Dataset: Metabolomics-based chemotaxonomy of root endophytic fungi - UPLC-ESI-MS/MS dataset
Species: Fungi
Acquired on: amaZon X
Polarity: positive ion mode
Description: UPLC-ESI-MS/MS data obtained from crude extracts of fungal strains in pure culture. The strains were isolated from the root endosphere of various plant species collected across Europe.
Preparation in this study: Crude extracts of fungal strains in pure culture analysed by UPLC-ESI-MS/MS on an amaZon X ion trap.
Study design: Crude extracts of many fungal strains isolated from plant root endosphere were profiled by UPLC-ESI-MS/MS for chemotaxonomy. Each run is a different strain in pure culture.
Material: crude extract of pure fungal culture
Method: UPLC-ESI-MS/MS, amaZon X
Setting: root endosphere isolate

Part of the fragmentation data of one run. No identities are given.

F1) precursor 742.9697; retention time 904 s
Product m/z	INTENSITY %
664.3846	24
663.4226	100
608.3436	8
607.3246	26

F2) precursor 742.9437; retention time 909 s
Product m/z	INTENSITY %
664.4168	35
663.4161	100
608.3324	9
607.3679	26

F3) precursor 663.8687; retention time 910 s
Product m/z	INTENSITY %
661.3882	5
608.2986	29
607.3208	100
552.2242	39
551.2024	73
496.1336	17
495.1331	38

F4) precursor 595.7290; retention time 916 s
Product m/z	INTENSITY %
593.3990	22
579.4224	65
579.0822	45
568.3662	13
560.3965	29
551.2722	30
549.3129	50
547.2958	41
546.8032	21
543.2410	17
535.3658	40
525.2559	12
519.2744	36
514.3033	27
513.3973	18
512.1810	26
508.0216	18
502.3967	25
481.0851	12
475.2084	14
470.0951	23
454.0222	19
452.4283	22
420.9909	25
410.3028	13
407.1776	16
401.1778	15
388.9294	41
386.2740	17
384.8846	24
367.2177	100
331.0216	17
327.0836	17
324.2725	14
271.0533	19
215.8343	41

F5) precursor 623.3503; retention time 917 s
Product m/z	INTENSITY %
621.5761	55
621.4339	100
604.8995	20
604.3549	66
603.9879	14
603.4365	24
547.5317	13
547.3370	38
547.0719	14
539.1663	27
529.3234	13
519.3339	86
505.1899	14
491.2091	15
487.1472	14
463.3342	14
455.2403	20
449.2100	16
432.2726	15
425.1506	31
393.6660	17
380.9283	18
375.0280	45
370.9666	14
367.0885	46
339.1993	13
327.8036	14
308.9283	29
288.9592	14
277.0584	87
272.1149	14
242.9774	31
228.9901	16
227.8655	29
226.8653	32
203.1187	11

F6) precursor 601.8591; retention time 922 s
Product m/z	INTENSITY %
545.3519	10
471.2297	4
460.2068	5
459.1796	13
350.0254	22
349.0122	100

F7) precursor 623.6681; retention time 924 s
Product m/z	INTENSITY %
621.4525	12
604.1013	7
579.3494	11
547.3613	92
529.3669	19
519.3456	100
489.9930	5
463.3043	28
391.1591	4
374.9665	4
367.1070	18
277.0981	12
248.9455	5
190.8969	4

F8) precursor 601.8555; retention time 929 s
Product m/z	INTENSITY %
545.3304	5
459.2036	13
349.9747	18
349.0302	100

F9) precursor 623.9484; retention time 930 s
Product m/z	INTENSITY %
621.8545	10
621.4289	39
607.3756	5
605.2169	6
604.2775	17
592.4905	6
585.3655	12
582.4598	6
579.3105	6
578.6441	12
548.0242	7
547.4930	16
547.2363	85
546.8862	22
540.2965	6
539.3134	13
529.4548	21
519.5193	21
519.2844	100
513.0455	12
477.4147	8
463.4175	8
463.1852	33
462.8367	9
438.3344	6
416.2727	6
386.8344	6
385.2064	5
381.1277	7
368.1794	15
367.1048	32
363.3660	6
295.0078	7
282.9279	6
276.9197	24
232.0885	7

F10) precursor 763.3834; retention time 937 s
Product m/z	INTENSITY %
683.4705	7
682.3113	36
681.3657	100
680.6707	6
663.4604	7
561.1777	4
549.1479	4
548.2203	22
547.2496	47
530.2391	24
529.2621	98
414.0935	4
413.1187	31

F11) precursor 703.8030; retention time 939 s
Product m/z	INTENSITY %
701.6777	9
701.4596	33
686.3676	9
685.4120	23
683.3967	12
673.2466	26
669.4596	8
655.7717	8
644.2098	15
624.9867	7
619.8993	14
619.2029	16
617.4230	11
611.1068	17
591.3972	11
589.4602	12
575.4182	13
570.4307	6
569.3569	100
566.1472	12
550.4908	8
545.4596	10
539.2719	8
487.0526	6
467.2405	9
461.2544	25
453.0525	6
419.1147	38
406.2405	8
395.8347	8
390.0090	18
389.0209	54
385.8655	8
374.9290	9
284.9187	12
236.9907	6

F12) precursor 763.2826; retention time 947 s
Product m/z	INTENSITY %
761.6785	16
745.3968	15
744.6176	10
744.4525	22
719.4502	92
716.5536	10
696.3661	26
695.6549	11
684.3653	14
682.3928	90
681.4811	31
675.3657	13
643.5172	33
641.3346	36
623.3560	49
622.5651	54
622.3651	24
621.6086	100
621.3627	44
600.5697	32
599.3604	23
591.3038	21
578.3040	15
560.9910	17
559.0529	12
547.2475	60
546.1713	21
530.1313	70
497.1380	11
482.1786	15
462.0218	27
449.2102	23
437.0216	21
414.2400	18
281.3026	12
277.0529	19

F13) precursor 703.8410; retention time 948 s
Product m/z	INTENSITY %
701.5046	33
701.2731	22
686.3358	27
685.3458	71
657.3918	46
647.4590	13
644.4908	14
635.3356	13
634.3257	20
633.4616	18
622.5812	28
622.2719	23
621.3714	100
620.9609	21
620.2159	8
619.4310	23
571.4332	8
569.4333	25
563.4294	29
529.2407	15
519.2438	24
518.9895	8
504.2407	43
469.1865	44
453.0849	26
449.9670	17
448.1337	65
447.1798	12
443.1776	17
437.0518	9
431.0223	10
422.2234	12
420.0517	9
419.1462	8
388.9597	17
281.2718	12

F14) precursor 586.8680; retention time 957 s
Product m/z	INTENSITY %
531.3303	5
530.2903	11
445.1685	14
444.1580	51
335.0567	19
334.0253	100

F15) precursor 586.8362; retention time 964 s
Product m/z	INTENSITY %
584.3124	32
569.4326	12
569.1110	7
568.5216	18
567.2634	87
567.0276	15
539.1141	39
531.3976	18
528.3028	23
516.9272	10
514.3060	18
513.8970	16
504.8741	32
485.4581	11
472.3974	24
471.1683	50
462.2090	9
458.9367	27
445.1765	11
444.1839	100
442.1782	19
441.0529	15
439.1792	8
417.1778	39
413.2726	12
398.1469	14
394.0532	31
372.1146	62
371.0261	87
336.0109	41
334.9589	25
333.9897	43
333.0280	29
302.1449	9
264.9591	40
213.9235	6

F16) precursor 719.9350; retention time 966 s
Product m/z	INTENSITY %
717.5709	59
705.3973	17
699.7855	48
686.4909	22
683.4846	32
677.3403	23
671.3035	66
660.7413	19
659.6784	23
649.5842	21
636.3711	24
636.1472	18
635.4387	34
633.3655	64
621.2723	37
614.3707	18
605.2397	20
601.3970	19
578.4278	21
576.3801	39
561.2405	21
559.2098	53
543.2868	67
531.2251	100
513.1780	35
509.2406	32
508.2408	60
498.1473	18
463.0539	63
459.3658	52
429.2722	26
397.3060	46
339.2091	19
328.9603	16
297.0842	26
234.9280	28

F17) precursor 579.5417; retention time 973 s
Product m/z	INTENSITY %
577.3604	84
572.1154	23
562.4600	21
561.1558	15
560.2291	100
548.3053	21
543.6475	21
536.3651	12
535.2093	13
523.2396	8
519.2074	9
517.8661	12
517.1169	36
509.1777	18
497.0957	10
496.8331	8
477.3323	9
469.1416	48
436.1150	20
435.0874	10
423.8354	9
417.2092	42
382.1472	12
360.0201	21
351.1779	18
347.0843	39
330.9811	36
303.0219	43
302.0840	19
256.8648	9
253.1157	13
242.9592	48
226.9593	38
198.9948	33
194.8341	17
193.9904	12

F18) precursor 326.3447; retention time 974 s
Product m/z	INTENSITY %
214.4301	19
187.1688	17
186.1025	100

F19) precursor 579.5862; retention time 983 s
Product m/z	INTENSITY %
577.3968	28
561.4749	7
561.3350	15
560.1963	100
547.4910	31
534.8965	14
533.2406	40
507.2554	30
499.0534	10
497.3027	11
495.0379	8
494.7423	17
494.2408	42
480.2409	17
478.2616	34
463.0533	13
461.0229	18
458.8982	25
443.2404	16
436.8656	24
421.0534	10
414.3655	18
411.2090	10
405.0522	20
399.2090	17
348.0527	12
331.0415	14
326.9906	18
325.1777	14
316.3034	8
284.9906	26
230.0843	21
226.9167	50
214.9263	7
212.9286	11
170.8656	19

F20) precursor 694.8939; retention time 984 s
Product m/z	INTENSITY %
668.5370	8
667.5193	35
666.5115	100
639.4592	5
638.3942	11
553.3444	15
552.3160	33
443.0350	11
442.0502	62
414.0479	19
325.9628	4

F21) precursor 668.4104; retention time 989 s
Product m/z	INTENSITY %
589.3646	4
588.3513	16
587.4216	82
586.3951	100

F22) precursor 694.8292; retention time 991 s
Product m/z	INTENSITY %
692.4102	18
667.8513	8
667.5110	21
666.5716	100
646.3754	7
639.2718	10
638.5173	14
633.2729	5
629.4280	6
612.1611	4
605.4905	6
574.4904	4
573.4042	13
572.4200	20
560.2405	5
554.3036	6
553.2993	10
552.2325	24
545.3970	5
525.1033	5
524.3032	8
514.3346	8
506.2259	7
442.9962	4
442.0756	53
415.0516	4
414.0227	22
377.0842	4
366.8969	5
360.3033	6
327.0776	9
303.0840	4
300.8660	13
277.1157	7
269.9596	5
264.7717	7

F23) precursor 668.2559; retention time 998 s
Product m/z	INTENSITY %
666.6194	6
651.6151	4
649.3214	13
648.3113	5
633.5528	5
621.7719	6
615.4905	6
607.3792	12
600.3229	7
599.2709	4
589.3340	4
588.3309	22
587.3457	100
586.9482	6
586.6420	11
586.4047	39
584.9281	5
583.3036	4
536.2402	5
527.3030	9
482.9904	9
443.1180	5
441.1469	5
430.6780	6
421.0076	16
418.9610	5
402.0528	5
333.1176	5
331.0838	4
326.8652	4
322.1684	11
296.9905	6
237.0843	7
183.0531	5

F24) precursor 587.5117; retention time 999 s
Product m/z	INTENSITY %
585.3032	13
568.4031	24
550.4591	10
535.1465	10
531.6275	14
531.2255	52
530.8987	18
530.4410	21
530.2998	100
513.1481	5
507.2150	18
505.3706	21
505.1445	15
502.8971	9
491.7413	10
483.1452	5
476.0262	8
475.0864	35
474.3005	9
474.1810	55
472.0217	8
451.0849	5
430.8354	15
427.1468	12
423.1781	24
419.1135	4
373.1468	12
372.0530	20
370.9975	8
363.0527	10
340.3026	6
335.0669	22
330.1474	6
282.8972	11
281.2913	8
249.0524	6

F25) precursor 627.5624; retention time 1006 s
Product m/z	INTENSITY %
625.7623	11
625.3561	59
608.3971	8
587.4430	11
586.3644	46
585.3945	100
571.2433	9
569.4553	23
568.3167	7
542.5012	38
541.3840	53
540.1468	13
539.2653	13
534.6686	7
518.2792	6
513.0415	21
507.1176	6
503.2016	10
486.1472	6
485.3290	7
484.2672	13
483.2000	12
479.4610	8
471.1617	16
426.1201	8
414.9899	6
390.9284	7
383.1628	6
375.8969	25
375.0018	35
363.2094	6
341.9593	9
332.9595	6
309.2093	11
286.9908	9
259.0445	7

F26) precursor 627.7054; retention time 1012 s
Product m/z	INTENSITY %
625.5300	14
625.3518	84
609.1785	13
594.3033	9
586.4470	36
585.6655	29
585.3171	100
571.5176	15
570.5245	13
567.3187	15
564.5221	11
563.4278	6
553.2108	8
545.4500	9
543.3297	15
542.4124	29
541.5355	8
541.3185	46
539.3822	8
517.3295	10
503.0752	8
499.2691	13
483.1004	15
439.1781	6
425.1782	9
419.0509	7
414.9776	10
402.1157	8
375.0152	61
357.0853	7
339.2405	19
315.0448	10
286.9822	12
271.1783	13
258.9172	8
240.8656	6

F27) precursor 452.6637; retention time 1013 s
Product m/z	INTENSITY %
313.1903	17
312.2325	100
311.8919	10
310.9284	4
310.2011	14
184.0600	5

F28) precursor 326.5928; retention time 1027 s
Product m/z	INTENSITY %
187.0112	14
186.1418	100

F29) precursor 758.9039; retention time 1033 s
Product m/z	INTENSITY %
748.1478	12
741.5962	17
740.6940	27
739.6546	59
739.3583	21
738.5660	100
735.8032	16
713.0221	23
686.1786	12
685.2719	35
678.3178	12
677.4306	11
676.5441	22
674.3507	14
633.6268	12
633.3104	27
628.7159	20
628.0536	20
611.6156	13
606.7717	20
602.6472	13
578.3401	22
577.2649	26
576.4564	97
575.4868	95
532.3341	12
502.1910	26
501.2977	19
484.9280	12
479.0531	22
478.1820	24
475.9596	15
473.2727	13
443.0530	13
419.9905	25
263.0533	21

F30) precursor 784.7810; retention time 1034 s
Product m/z	INTENSITY %
781.4517	19
780.4117	40
779.4613	76
778.6796	34
763.2405	12
762.6783	18
741.0291	18
738.5305	16
734.1475	17
723.2964	15
722.4200	100
721.4604	30
703.3145	19
702.7482	15
700.5071	23
700.3339	17
635.1178	12
625.5547	13
603.5120	13
601.5283	23
599.4681	27
598.5316	23
598.3706	59
597.5179	20
597.3250	44
576.4281	12
572.7097	15
543.9594	12
523.4860	18
522.1912	19
505.1779	13
504.1064	24
503.1337	17
501.9961	23
501.3246	27
495.0222	15
